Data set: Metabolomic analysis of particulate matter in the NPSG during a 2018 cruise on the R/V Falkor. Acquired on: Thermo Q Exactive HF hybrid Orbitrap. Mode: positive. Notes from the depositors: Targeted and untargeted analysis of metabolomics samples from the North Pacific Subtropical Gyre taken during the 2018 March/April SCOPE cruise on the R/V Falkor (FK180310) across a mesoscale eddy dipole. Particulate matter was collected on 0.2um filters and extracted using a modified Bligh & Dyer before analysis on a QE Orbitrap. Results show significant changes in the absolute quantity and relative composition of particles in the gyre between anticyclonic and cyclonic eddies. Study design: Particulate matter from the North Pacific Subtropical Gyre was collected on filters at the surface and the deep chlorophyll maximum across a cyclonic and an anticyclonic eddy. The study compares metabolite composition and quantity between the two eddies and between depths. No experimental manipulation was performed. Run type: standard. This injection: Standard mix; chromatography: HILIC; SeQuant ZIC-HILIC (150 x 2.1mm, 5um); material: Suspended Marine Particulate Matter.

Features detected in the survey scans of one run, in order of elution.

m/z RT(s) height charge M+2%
96.081 221 5.3e4 - -
115.123 221 5.2e4 - -
94.546 222 3.0e5 - -
227.312 222 4.6e4 - -
164.101 223 7.0e4 - -
285.132 223 6.9e4 - -
233.150 223 5.4e4 - -
338.217 224 8.5e4 - -
188.038 224 6.6e4 - -
124.397 224 5.6e4 - -
124.112 224 5.4e4 - -
404.228 224 4.5e4 - -
251.164 224 4.8e4 - -
214.144 224 4.4e4 - -
119.061 225 1.4e5 - -
247.167 225 7.6e4 - -
315.180 225 6.4e4 - -
285.097 225 6.0e4 - -
229.155 225 5.3e4 - -
221.023 225 5.2e4 - -
154.098 225 5.2e4 - -
185.154 225 4.8e4 - -
172.097 226 2.7e5 - -
181.127 226 1.5e5 - -
229.143 226 1.3e5 - -
315.300 226 6.5e4 - -
222.149 226 6.4e4 - -
253.180 226 6.4e4 - -
244.191 226 4.9e4 - -
390.248 226 4.6e4 - -
335.189 226 4.3e4 - -
382.244 227 9.4e4 - -
267.086 227 9.1e4 - -
308.207 227 5.6e4 - -
79.042 227 5.6e4 - -
130.065 227 5.6e4 - -
438.270 227 5.5e4 - -
136.022 227 5.5e4 - -
376.196 227 5.3e4 - -
273.170 227 4.5e4 - -
154.086 228 2.5e5 - -
96.045 228 8.7e4 - -
177.127 228 7.6e4 - -
337.205 228 7.0e4 - -
214.064 228 7.0e4 - -
147.117 228 6.5e4 - -
135.067 228 6.1e4 - -
84.045 228 5.4e4 - -
378.248 228 5.1e4 - -
123.683 228 5.1e4 - -
224.128 228 5.0e4 - -
161.132 228 4.4e4 - -
276.196 229 2.9e5 - -
304.175 229 1.7e5 - -
149.096 229 9.6e4 - -
241.003 229 6.6e4 - -
266.160 229 6.6e4 - -
126.078 229 5.2e4 - -
275.149 229 4.3e4 - -
241.068 230 1.6e5 - -
350.181 230 9.1e4 - -
272.149 230 7.3e4 - -
310.186 230 6.9e4 - -
172.133 230 5.9e4 - -
153.102 230 5.3e4 - -
126.091 231 1.6e5 - -
157.170 231 7.3e4 - -
179.143 231 6.3e4 - -
108.081 231 5.1e4 - -
397.973 231 5.0e4 - -
325.201 231 4.9e4 - -
167.154 231 4.8e4 - -
207.124 231 4.5e4 - -
198.149 232 4.7e4 - -
189.123 233 1.1e5 - -
374.217 233 6.6e4 - -
177.091 233 5.5e4 - -
96.081 233 5.5e4 - -
332.170 233 5.3e4 - -
167.143 233 5.3e4 - -
203.091 233 5.1e4 - -
102.067 233 4.2e4 - -
211.133 233 2.5e5 - -
519.087 233 7.1e4 - -
70.066 233 6.6e4 - -
232.118 233 6.0e4 - -
207.138 233 5.6e4 - -
266.974 233 5.4e4 - -
269.241 233 5.3e4 - -
318.155 233 4.8e4 - -
143.070 233 4.5e4 - -
184.105 233 4.3e4 - -
352.197 234 1.0e5 - -
418.243 234 6.2e4 - -
327.180 234 5.7e4 - -
259.117 234 5.2e4 - -
424.254 234 4.7e4 - -
221.117 235 5.4e4 - -
153.127 235 5.1e4 - -
97.040 235 4.9e4 - -
